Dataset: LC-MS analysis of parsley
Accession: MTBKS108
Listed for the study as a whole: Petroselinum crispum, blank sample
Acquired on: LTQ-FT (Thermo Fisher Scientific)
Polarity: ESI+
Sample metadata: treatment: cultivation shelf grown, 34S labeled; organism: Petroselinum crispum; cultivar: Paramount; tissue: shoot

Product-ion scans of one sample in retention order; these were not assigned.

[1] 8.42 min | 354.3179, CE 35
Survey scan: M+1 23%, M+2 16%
313.2321:100 331.2304:57 336.1144:5 292.1532:2 307.9569:2 343.9205:2 175.0284:1 309.2590:1

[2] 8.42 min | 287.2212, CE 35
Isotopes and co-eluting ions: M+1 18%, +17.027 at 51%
203.0761:100 269.2958:87 225.0150:24 273.7310:16 268.3100:12 251.2842:11 245.0899:9 259.2154:9 222.8578:8 255.2004:8 201.1823:7 156.0126:7 243.1732:6 241.0679:6

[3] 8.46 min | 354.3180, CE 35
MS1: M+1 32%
313.1993:100 331.1142:58 307.9937:5 295.2607:4 336.1475:4 339.2374:4 309.0874:3 145.0970:2 213.2028:1 110.9361:1 139.0474:1

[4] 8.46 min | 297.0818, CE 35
281.0822:100 279.1392:10 255.9586:5 251.1417:3 250.1767:3 236.9739:2 222.9879:1 239.1231:1

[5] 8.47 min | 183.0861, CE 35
141.8439:100 165.0055:14 147.0409:7 159.8178:2 128.9267:1

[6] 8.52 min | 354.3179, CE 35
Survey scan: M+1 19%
313.2856:100 331.1634:59 326.2994:33 295.2589:8 335.8417:4 334.0932:3 309.0583:3 293.1175:2 146.8927:2 244.2373:2 327.0281:2 316.2750:2 296.9851:1

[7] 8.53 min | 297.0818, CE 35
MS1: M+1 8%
281.1685:100 279.1057:14 268.7701:2 256.0406:2

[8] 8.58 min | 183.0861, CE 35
164.9909:100 147.0255:59 159.8406:15 104.8692:9 129.0213:9 137.1340:5 154.9255:4 122.9742:4 98.9190:3 138.8374:3 110.8493:3

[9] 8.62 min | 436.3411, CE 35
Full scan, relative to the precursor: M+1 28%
391.1554:100 279.1792:2 417.8810:2 166.8102:1 392.9245:1

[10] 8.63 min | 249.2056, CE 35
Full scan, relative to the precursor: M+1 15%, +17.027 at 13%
172.9624:100 114.9218:26 231.0199:14 174.9665:11 116.9035:7 100.9509:4 203.1163:2 159.0485:2 161.0522:1 193.0713:1 208.0571:1

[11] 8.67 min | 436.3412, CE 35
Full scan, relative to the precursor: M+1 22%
391.1414:100 149.0170:5 396.0365:2 418.0046:1

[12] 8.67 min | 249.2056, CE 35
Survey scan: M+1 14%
173.0307:100 114.9027:34 230.9881:13 117.0023:13 100.9930:5 193.0606:5 175.1380:4 203.1337:4 207.8452:4 213.0969:2 160.9697:2 221.1049:1 205.0181:1 133.0058:1 219.0951:1

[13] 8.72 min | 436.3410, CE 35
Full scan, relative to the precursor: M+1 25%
391.1221:100 148.8249:2 412.4555:1

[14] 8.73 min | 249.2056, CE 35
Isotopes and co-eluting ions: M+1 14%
172.9975:100 114.8868:34 116.9515:14 231.0818:12 100.9511:7 193.1288:7 203.1177:4 221.1095:4 174.9605:4 208.0061:3 205.2012:3 206.9465:2 225.9930:1 133.1038:1 191.2387:1

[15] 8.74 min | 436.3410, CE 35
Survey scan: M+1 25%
392.2467:100 395.7685:7 420.0884:3 422.9561:3

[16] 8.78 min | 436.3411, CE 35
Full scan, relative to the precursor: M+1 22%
392.1747:100 390.9402:15 280.1244:4 418.3636:3 419.7925:3 318.9468:3

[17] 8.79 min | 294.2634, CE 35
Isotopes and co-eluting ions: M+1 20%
249.1422:100 276.0889:11 252.8891:7 253.9815:2 150.1395:2 238.1288:2 200.2125:2 266.1880:1

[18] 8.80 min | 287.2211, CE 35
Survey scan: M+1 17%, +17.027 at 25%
203.0575:100 269.1361:79 224.9684:24 245.9600:19 187.0126:16 174.9593:12 244.8867:10 202.1073:10 278.0382:7 125.0822:7 222.9434:6 197.1751:6 271.9822:5 189.8808:5 198.7677:5 250.7297:5

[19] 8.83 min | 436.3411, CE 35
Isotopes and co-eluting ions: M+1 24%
392.0982:100 390.9691:10 171.0785:5 228.9107:4 211.8572:4 149.0100:3 418.2290:3 420.4914:2

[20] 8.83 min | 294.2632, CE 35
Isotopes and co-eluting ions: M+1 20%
249.1198:100 252.9236:5 275.8432:4 254.0559:4 271.1014:2 271.9012:1 176.8340:1

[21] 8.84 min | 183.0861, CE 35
141.8434:100 164.9591:14 146.9522:7 128.9318:1 159.8224:1 104.9009:1

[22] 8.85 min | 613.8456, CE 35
591.6302:100 357.0284:48 569.6736:30

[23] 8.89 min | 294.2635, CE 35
249.1699:100 276.1193:5 253.0773:5 253.9149:2 114.8536:1 276.9928:1

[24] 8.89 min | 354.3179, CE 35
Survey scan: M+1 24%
313.3011:100 331.1387:43 336.0392:6 295.1806:4 309.3028:3 337.2158:3 308.1141:2 340.0943:2 265.9823:1 268.0663:1 293.2986:1 318.9527:1

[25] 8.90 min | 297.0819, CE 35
281.1288:100 279.1509:10 255.8496:7

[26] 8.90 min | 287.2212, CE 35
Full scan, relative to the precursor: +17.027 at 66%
269.0055:100 202.9535:98 245.9698:38 225.0575:16 223.0082:15 201.1557:13 124.8335:9 270.7450:8 242.2517:6

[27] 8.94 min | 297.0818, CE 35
281.1559:100 279.2445:10 255.8452:3

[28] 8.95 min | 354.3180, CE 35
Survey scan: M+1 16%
313.3427:100 331.0848:82 295.0152:7 336.1149:6 220.2254:3 349.8299:3 266.9038:2 230.0895:2 184.9576:2 324.0438:1 252.9131:1

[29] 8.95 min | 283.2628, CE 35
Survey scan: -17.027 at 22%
265.2130:100 247.2357:27 267.1627:19 177.0797:15 109.0966:13 242.0447:11 123.0579:11 267.9980:7 94.9059:7 133.0119:7 121.1556:6 237.0965:6 149.0475:5 156.8799:4 215.8290:4 88.9760:3 221.2761:3 167.1407:2 184.7869:2 93.0746:2 195.0249:2 259.7478:2 196.2137:2 142.9017:2 239.2540:1

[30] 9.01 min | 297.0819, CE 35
281.1176:100 279.2392:9 256.0965:3 217.1175:1

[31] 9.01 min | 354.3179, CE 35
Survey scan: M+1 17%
313.3188:100 331.1129:67 295.1565:7 128.9383:3 141.8864:3 336.2975:3 335.6933:2 342.9214:2 308.1088:2 244.0502:2 110.9225:2 269.1598:2 232.0464:1

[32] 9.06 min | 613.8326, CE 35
572.7274:100 508.4449:98

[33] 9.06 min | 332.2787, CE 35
313.7705:100 255.9314:36 176.9103:29 269.2824:29 322.2238:27 290.7704:26 251.0117:25 306.0546:24 218.2590:22 196.1209:22 274.2850:22

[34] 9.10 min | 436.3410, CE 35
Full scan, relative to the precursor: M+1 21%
391.0524:100 425.1698:4 255.2959:3 148.8695:3 260.8416:2 391.8008:2 279.1619:2

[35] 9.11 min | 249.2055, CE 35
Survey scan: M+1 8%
172.9418:100 114.8945:31 116.9843:16 231.0640:14 175.0880:7 100.9365:7 192.9676:4 204.9751:3 123.0854:3 203.0686:2 221.1920:2 151.0507:2 133.1116:2 232.8446:1 109.0527:1 208.0572:1 161.0382:1

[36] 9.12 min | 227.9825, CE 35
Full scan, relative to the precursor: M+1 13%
186.8815:100 209.0999:4 210.1217:2 200.2560:2 207.1579:2 125.0424:1 99.9872:1 185.1896:1 211.0658:1 121.0441:1

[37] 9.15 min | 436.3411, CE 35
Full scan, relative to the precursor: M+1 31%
391.0386:100 393.0031:3 149.0919:1 322.8089:1 279.0032:1 363.1942:1 304.1291:1

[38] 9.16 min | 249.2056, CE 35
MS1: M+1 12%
173.0214:100 114.9147:31 231.0039:19 116.9802:9 208.0396:7 174.9797:6 205.0048:5 193.0640:4 203.1100:3 237.1307:3 100.9802:2 133.9585:2 234.2628:1 166.9325:1 96.9612:1

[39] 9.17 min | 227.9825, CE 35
186.9211:100 209.1226:2 210.0037:2 192.0018:2 191.0810:1 199.1273:1

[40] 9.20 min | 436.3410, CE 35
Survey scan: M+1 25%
391.1511:100 390.4754:18 149.0562:4 422.7740:2 316.9950:2 242.1295:2 420.8792:1 330.3011:1 167.0859:1 331.0477:1

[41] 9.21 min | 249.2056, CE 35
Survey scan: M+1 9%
173.0843:100 230.9834:35 114.8807:23 116.9994:13 207.8663:11 174.9441:10 203.0495:9 205.0296:7 188.9731:4 228.8410:3 213.0982:2 171.1674:2 191.1309:2 128.9851:2 209.0865:2 96.9493:2 132.8543:2 193.1960:2 237.9632:2 226.9886:1 235.8250:1 187.2153:1

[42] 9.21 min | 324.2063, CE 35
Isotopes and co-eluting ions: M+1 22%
268.1192:100 269.1575:47 212.1409:3 307.1063:2

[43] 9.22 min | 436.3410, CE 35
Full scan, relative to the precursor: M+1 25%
392.1205:100 416.7477:10 414.2991:6 419.8828:6 390.9322:6 149.0323:5 409.3540:4 246.8041:4 323.4010:4 428.0451:3

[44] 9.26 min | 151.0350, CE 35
127.8616:100 132.9145:3 122.8847:2 88.9687:1

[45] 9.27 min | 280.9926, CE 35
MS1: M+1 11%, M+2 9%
265.0767:100 239.8191:88 248.9695:7 263.2202:5 260.1337:2 237.0952:2 267.2313:1 252.3081:1

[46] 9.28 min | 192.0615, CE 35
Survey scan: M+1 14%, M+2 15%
150.9011:100 164.1209:98 171.0139:60 179.8181:47 156.1009:25 174.0039:24 135.1496:15 136.1562:12 147.0181:9 148.8921:9 149.9503:8 146.0829:8 122.1377:7 189.8859:6

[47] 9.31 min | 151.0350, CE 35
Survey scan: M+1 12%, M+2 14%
132.8773:100 88.8884:66 122.9476:33 121.0514:24 142.1718:16

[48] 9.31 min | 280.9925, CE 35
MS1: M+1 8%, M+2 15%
239.7920:100 265.0977:64 249.0806:5 263.0862:4 235.0670:2

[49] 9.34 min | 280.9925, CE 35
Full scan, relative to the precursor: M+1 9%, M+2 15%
239.8305:100 265.1198:61 234.9682:2 263.1754:2 236.8971:1 251.2133:1 272.7523:1

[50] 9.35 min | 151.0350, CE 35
109.8476:100 127.8183:4

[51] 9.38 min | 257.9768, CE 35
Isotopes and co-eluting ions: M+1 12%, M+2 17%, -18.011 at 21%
198.9553:100 217.0024:65 215.2236:12 211.9599:9 234.8593:6 230.0718:6 239.2582:4 211.0640:4 239.9118:4 213.1670:3 106.9380:2
